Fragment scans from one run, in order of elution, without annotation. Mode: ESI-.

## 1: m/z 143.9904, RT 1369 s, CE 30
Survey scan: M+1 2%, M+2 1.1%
{61.9873, 100}
{62.9989, 24}
{126.8684, 22}
{138.1731, 24}
{140.1492, 25}

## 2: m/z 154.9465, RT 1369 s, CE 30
{59.0127, 100}
{154.9465, 23}

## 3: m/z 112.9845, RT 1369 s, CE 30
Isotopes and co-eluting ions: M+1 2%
{68.9946, 100}
{112.9845, 9}

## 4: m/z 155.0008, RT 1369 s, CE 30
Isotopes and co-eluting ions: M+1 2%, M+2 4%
{59.0127, 100}

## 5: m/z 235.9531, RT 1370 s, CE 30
{59.0127, 7}
{61.9872, 100}
{217.9092, 17}

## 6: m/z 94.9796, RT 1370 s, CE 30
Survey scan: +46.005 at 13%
{76.9690, 100}
{94.9797, 45}

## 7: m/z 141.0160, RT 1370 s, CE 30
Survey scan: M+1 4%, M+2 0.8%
{59.0127, 100}
{85.8905, 17}
{126.9330, 17}
{141.0195, 31}

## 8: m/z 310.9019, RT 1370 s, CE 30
{274.8810, 100}
{292.8915, 56}

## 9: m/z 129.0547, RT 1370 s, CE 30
{52.0221, 84}
{61.9504, 87}
{70.9050, 96}
{129.0551, 100}

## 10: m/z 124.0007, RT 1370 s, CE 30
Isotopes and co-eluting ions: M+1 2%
{58.9027, 29}
{79.9563, 100}

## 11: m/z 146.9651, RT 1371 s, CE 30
{53.2018, 6}
{61.9872, 100}
{69.0194, 7}
{69.7055, 7}
{76.6267, 7}
{78.2271, 7}
{85.1427, 7}
{91.5258, 7}
{95.6971, 8}
{96.9125, 6}
{100.5681, 8}
{109.4424, 7}
{134.5513, 7}
{143.5963, 8}

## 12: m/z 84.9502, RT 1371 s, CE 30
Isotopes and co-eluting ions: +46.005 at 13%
{68.9552, 4}
{84.9501, 100}

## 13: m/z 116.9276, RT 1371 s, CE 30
{99.9248, 11}
{116.9275, 100}

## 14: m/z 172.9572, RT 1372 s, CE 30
{154.9465, 100}
{172.9572, 14}

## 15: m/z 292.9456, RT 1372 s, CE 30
{232.9244, 18}
{274.8808, 100}

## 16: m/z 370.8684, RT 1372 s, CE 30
{274.8804, 2}
{292.8915, 2}
{352.8579, 23}
{370.8684, 100}

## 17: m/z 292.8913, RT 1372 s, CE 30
{232.9244, 21}
{274.8809, 100}
{292.8914, 24}

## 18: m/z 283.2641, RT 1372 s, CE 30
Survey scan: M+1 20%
{283.1107, 1}
{283.2641, 100}

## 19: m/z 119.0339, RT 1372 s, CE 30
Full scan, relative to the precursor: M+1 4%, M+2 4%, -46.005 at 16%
{61.9873, 100}

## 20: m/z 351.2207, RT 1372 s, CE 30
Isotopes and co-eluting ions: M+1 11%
{255.2329, 100}
{269.2122, 6}
{269.2485, 8}
{274.8810, 13}
{292.8915, 11}
{314.8736, 4}
{332.8441, 10}

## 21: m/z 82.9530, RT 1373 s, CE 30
{66.9581, 4}
{82.9531, 100}

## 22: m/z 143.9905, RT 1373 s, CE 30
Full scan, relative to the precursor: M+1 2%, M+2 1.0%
{61.9873, 100}
{63.0532, 34}
{73.0888, 36}
{101.0210, 38}
{134.1366, 35}

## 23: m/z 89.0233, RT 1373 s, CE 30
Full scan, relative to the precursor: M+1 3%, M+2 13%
{61.0040, 1}
{62.0024, 1}
{71.0128, 2}
{79.8742, 1}
{89.0234, 100}

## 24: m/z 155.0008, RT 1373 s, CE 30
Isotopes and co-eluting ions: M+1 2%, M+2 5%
{59.0127, 100}

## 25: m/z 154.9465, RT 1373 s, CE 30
{59.0127, 100}
{154.9465, 24}

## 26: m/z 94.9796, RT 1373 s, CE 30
{76.9689, 100}
{94.9796, 43}

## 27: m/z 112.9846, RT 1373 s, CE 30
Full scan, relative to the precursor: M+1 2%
{68.9946, 100}
{112.9843, 7}

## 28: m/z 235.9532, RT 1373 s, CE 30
{59.0128, 9}
{61.9873, 100}
{217.9089, 15}

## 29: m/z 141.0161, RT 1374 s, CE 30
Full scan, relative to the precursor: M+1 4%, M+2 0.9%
{59.0126, 100}
{85.8864, 22}
{92.0997, 17}
{102.1357, 17}
{107.9688, 18}
{136.9012, 17}
{141.0197, 25}

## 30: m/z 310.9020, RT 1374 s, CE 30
{274.8808, 100}
{292.8914, 54}

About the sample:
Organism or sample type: Mus musculus
MS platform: Thermo Q Exactive HF-X Orbitrap
Study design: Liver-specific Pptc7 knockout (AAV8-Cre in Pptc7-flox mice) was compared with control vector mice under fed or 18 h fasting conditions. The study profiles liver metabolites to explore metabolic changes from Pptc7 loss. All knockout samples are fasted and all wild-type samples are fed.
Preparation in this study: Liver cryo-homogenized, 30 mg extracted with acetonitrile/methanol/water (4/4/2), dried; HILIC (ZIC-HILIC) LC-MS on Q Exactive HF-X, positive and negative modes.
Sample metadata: treatment: fasting 18 h; genotype: hepatic Pptc7 knockout; material: Liver; method: HILIC negative mode; extract: acetonitrile/methanol/water 4/4/2
Title: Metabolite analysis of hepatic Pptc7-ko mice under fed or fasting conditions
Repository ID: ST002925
